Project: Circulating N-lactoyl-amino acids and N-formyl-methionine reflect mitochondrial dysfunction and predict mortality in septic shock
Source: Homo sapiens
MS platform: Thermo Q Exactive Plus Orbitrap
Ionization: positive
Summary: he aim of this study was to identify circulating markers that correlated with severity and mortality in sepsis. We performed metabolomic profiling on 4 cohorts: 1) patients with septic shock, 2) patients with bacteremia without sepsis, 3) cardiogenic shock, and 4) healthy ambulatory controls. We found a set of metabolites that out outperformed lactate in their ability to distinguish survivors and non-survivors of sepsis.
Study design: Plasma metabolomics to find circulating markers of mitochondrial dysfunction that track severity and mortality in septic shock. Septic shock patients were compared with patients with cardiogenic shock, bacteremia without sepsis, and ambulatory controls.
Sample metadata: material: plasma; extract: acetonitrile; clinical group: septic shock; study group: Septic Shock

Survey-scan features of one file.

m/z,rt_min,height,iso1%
350.049,4.96,2.6e5,-
202.541,4.96,2.5e5,-
316.983,4.96,2.4e5,-
185.960,4.96,2.4e5,-
265.151,4.96,2.1e5,-
180.102,4.96,2.0e5,-
475.063,4.96,1.8e5,-
135.017,4.96,1.5e5,-
295.001,4.96,1.3e5,-
321.202,4.96,1.1e5,-
529.294,4.96,1.0e5,-
169.986,4.98,1.3e6,-
95.060,4.98,1.2e6,-
242.079,4.98,5.1e5,-
100.112,4.98,4.4e5,-
196.024,4.98,4.3e5,-
86.032,4.98,2.7e5,-
208.140,4.98,2.4e5,-
216.044,4.98,1.9e5,-
230.152,5.00,1.0e6,-
167.031,5.00,7.8e5,-
117.067,5.00,5.3e5,-
104.992,5.00,2.8e5,-
126.055,5.00,8.6e4,-
167.074,5.02,1.1e6,-
233.063,5.02,1.1e6,-
184.058,5.02,1.0e6,-
246.095,5.02,8.9e5,-
188.176,5.02,5.1e5,-
142.063,5.02,3.6e5,-
252.115,5.02,3.1e5,-
372.067,5.02,2.0e5,-
359.135,5.02,1.9e5,-
347.095,5.02,1.8e5,-
204.030,5.02,1.5e5,-
211.069,5.03,1.2e6,-
84.081,5.03,9.9e5,-
208.095,5.03,6.9e5,-
140.068,5.03,6.0e5,-
307.065,5.03,4.1e5,-
